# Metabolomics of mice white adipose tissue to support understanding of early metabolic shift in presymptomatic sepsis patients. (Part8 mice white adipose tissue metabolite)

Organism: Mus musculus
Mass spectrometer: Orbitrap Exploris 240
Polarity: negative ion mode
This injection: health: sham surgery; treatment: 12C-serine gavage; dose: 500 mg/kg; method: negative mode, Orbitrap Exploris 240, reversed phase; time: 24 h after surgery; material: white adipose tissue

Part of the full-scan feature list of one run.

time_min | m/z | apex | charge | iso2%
14.44 | 297.925 | 4.1e4 | - | -
14.44 | 114.949 | 4.1e4 | - | -
14.44 | 501.155 | 4.1e4 | - | -
14.44 | 328.890 | 3.8e4 | - | -
14.44 | 225.799 | 3.7e4 | - | -
14.44 | 86.947 | 3.7e4 | - | -
14.44 | 451.808 | 3.3e4 | - | -
14.44 | 502.157 | 3.0e4 | - | -
14.45 | 633.167 | 7.3e4 | 1 | -
14.45 | 156.895 | 4.9e4 | - | -
14.45 | 136.872 | 3.8e4 | - | -
14.45 | 471.200 | 3.8e4 | - | -
14.45 | 305.870 | 3.5e4 | - | -
14.45 | 290.890 | 3.1e4 | - | -
14.45 | 147.935 | 3.0e4 | - | -
14.47 | 219.951 | 1.2e5 | - | -
14.47 | 89.941 | 4.4e4 | - | -
14.47 | 142.929 | 4.0e4 | - | -
14.47 | 442.152 | 3.8e4 | - | -
14.47 | 553.876 | 3.2e4 | - | -
14.47 | 517.779 | 3.0e4 | - | -
14.47 | 181.907 | 2.8e4 | - | -
14.48 | 340.203 | 4.0e4 | - | -
14.48 | 203.074 | 4.0e4 | - | -
14.48 | 141.936 | 3.8e4 | - | -
14.48 | 187.098 | 3.8e4 | - | -
14.48 | 333.864 | 3.2e4 | - | -
14.48 | 347.841 | 3.1e4 | - | -
14.48 | 128.871 | 3.0e4 | - | -
14.48 | 367.877 | 2.9e4 | - | -
14.49 | 452.181 | 5.1e4 | - | -
14.49 | 503.156 | 4.6e4 | - | -
14.49 | 260.902 | 3.7e4 | - | -
14.49 | 289.895 | 3.3e4 | - | -
14.49 | 208.922 | 2.8e4 | - | -
14.49 | 306.925 | 2.7e4 | - | -
14.51 | 690.749 | 4.7e4 | - | -
14.51 | 404.954 | 4.0e4 | - | -
14.51 | 407.879 | 3.7e4 | - | -
14.51 | 237.959 | 3.0e4 | - | -
14.52 | 519.778 | 3.9e4 | - | -
14.52 | 402.851 | 3.3e4 | - | -
14.52 | 244.884 | 2.8e4 | - | -
14.52 | 199.851 | 2.8e4 | - | -
14.53 | 223.901 | 1.1e5 | - | -
14.53 | 168.836 | 4.0e4 | - | -
14.53 | 325.907 | 3.5e4 | - | -
14.53 | 228.897 | 3.5e4 | - | -
14.53 | 146.942 | 3.1e4 | - | -
14.54 | 617.767 | 3.5e4 | - | -
14.54 | 556.720 | 3.3e4 | - | -
14.54 | 350.857 | 3.1e4 | - | -
14.55 | 192.890 | 3.4e4 | - | -
14.55 | 172.894 | 3.2e4 | - | -
14.55 | 517.779 | 2.7e4 | - | -
14.56 | 166.994 | 3.8e4 | - | -
14.56 | 606.787 | 3.7e4 | - | -
14.56 | 488.779 | 3.6e4 | - | -
14.56 | 152.978 | 3.3e4 | - | -
14.56 | 227.796 | 2.9e4 | - | -
14.57 | 176.949 | 4.1e4 | - | -
14.57 | 318.798 | 3.7e4 | - | -
14.59 | 344.864 | 3.6e4 | - | -
14.59 | 535.807 | 3.3e4 | - | -
14.59 | 238.858 | 3.2e4 | - | -
14.59 | 320.833 | 3.2e4 | - | -
14.59 | 464.880 | 3.1e4 | - | -
14.60 | 201.867 | 4.9e4 | - | -
14.60 | 186.934 | 4.8e4 | - | -
14.60 | 225.799 | 4.6e4 | - | -
14.60 | 259.872 | 3.7e4 | - | -
14.61 | 598.854 | 5.0e4 | - | -
14.61 | 541.824 | 3.5e4 | - | -
14.61 | 318.872 | 3.2e4 | - | -
14.61 | 123.911 | 3.1e4 | - | -
14.61 | 488.808 | 2.9e4 | - | -
14.62 | 102.934 | 8.6e4 | - | -
14.62 | 224.908 | 4.4e4 | - | -
14.62 | 178.904 | 4.2e4 | - | -
14.62 | 159.878 | 3.9e4 | - | -
14.62 | 403.850 | 3.6e4 | - | -
14.62 | 324.908 | 3.2e4 | - | -
14.62 | 191.946 | 3.1e4 | - | -
14.63 | 199.887 | 3.9e4 | - | -
14.64 | 462.878 | 6.2e4 | - | -
14.64 | 262.858 | 4.2e4 | - | -
14.64 | 557.814 | 2.7e4 | - | -
14.65 | 550.799 | 4.1e4 | - | -
14.65 | 748.723 | 3.4e4 | - | -
14.65 | 325.907 | 3.2e4 | - | -
14.66 | 678.796 | 3.7e4 | - | -
14.66 | 114.949 | 3.5e4 | - | -
14.66 | 266.896 | 3.5e4 | - | -
14.66 | 181.907 | 3.4e4 | - | -
14.67 | 210.867 | 4.3e4 | - | -
14.67 | 187.873 | 3.9e4 | - | -
14.67 | 147.942 | 3.8e4 | - | -
14.67 | 582.881 | 3.6e4 | - | -
14.67 | 330.827 | 3.3e4 | - | -
14.67 | 318.891 | 3.2e4 | - | -
14.67 | 130.984 | 3.2e4 | - | -
14.67 | 187.098 | 2.8e4 | - | -
14.67 | 336.846 | 2.7e4 | - | -
14.68 | 260.902 | 3.1e4 | - | -
14.68 | 100.953 | 2.7e4 | - | -
14.70 | 219.951 | 1.1e5 | - | -
14.70 | 450.842 | 3.7e4 | - | -
14.70 | 394.818 | 3.4e4 | - | -
14.70 | 146.884 | 3.3e4 | - | -
14.70 | 261.881 | 3.0e4 | - | -
14.72 | 203.074 | 3.1e4 | - | -
14.72 | 189.940 | 3.0e4 | - | -
14.72 | 641.777 | 2.9e4 | - | -
14.72 | 657.718 | 2.9e4 | - | -
14.73 | 304.915 | 4.5e4 | - | -
14.73 | 594.838 | 3.5e4 | - | -
14.73 | 778.711 | 3.4e4 | - | -
14.73 | 305.870 | 3.0e4 | - | -
14.73 | 679.705 | 2.8e4 | - | -
14.74 | 319.890 | 3.6e4 | - | -
14.74 | 407.879 | 2.8e4 | - | -
14.74 | 790.696 | 2.7e4 | - | -
14.75 | 117.000 | 3.0e4 | - | -
14.76 | 165.894 | 4.0e4 | - | -
14.76 | 463.891 | 3.0e4 | - | -
14.76 | 285.853 | 2.9e4 | - | -
14.77 | 318.798 | 4.1e4 | - | -
14.77 | 579.812 | 3.8e4 | - | -
14.77 | 355.849 | 3.6e4 | - | -
14.77 | 522.777 | 3.4e4 | - | -
14.77 | 172.830 | 3.2e4 | - | -
14.77 | 306.908 | 2.9e4 | - | -
14.77 | 328.890 | 2.8e4 | - | -
14.78 | 172.894 | 3.7e4 | - | -
14.78 | 550.800 | 3.1e4 | - | -
14.79 | 515.823 | 4.8e4 | - | -
14.79 | 507.876 | 3.5e4 | - | -
14.79 | 248.922 | 3.4e4 | - | -
14.79 | 101.981 | 3.0e4 | - | -
14.79 | 134.875 | 2.8e4 | - | -
14.81 | 214.926 | 3.8e4 | - | -
14.81 | 414.851 | 3.5e4 | - | -
14.83 | 321.872 | 3.1e4 | - | -
14.83 | 221.842 | 2.8e4 | - | -
14.84 | 276.896 | 3.4e4 | - | -
14.84 | 333.865 | 2.8e4 | - | -
14.84 | 336.846 | 2.7e4 | - | -
14.85 | 308.864 | 4.2e4 | - | -
14.85 | 178.961 | 4.0e4 | - | -
14.85 | 644.850 | 3.6e4 | - | -
14.85 | 117.000 | 3.1e4 | - | -
14.86 | 251.915 | 3.7e4 | - | -
14.86 | 350.858 | 3.6e4 | - | -
14.88 | 327.906 | 3.5e4 | - | -
14.88 | 178.949 | 2.9e4 | - | -
14.89 | 778.710 | 3.3e4 | - | -
14.90 | 754.076 | 5.1e4 | - | -
14.90 | 319.890 | 3.6e4 | - | -
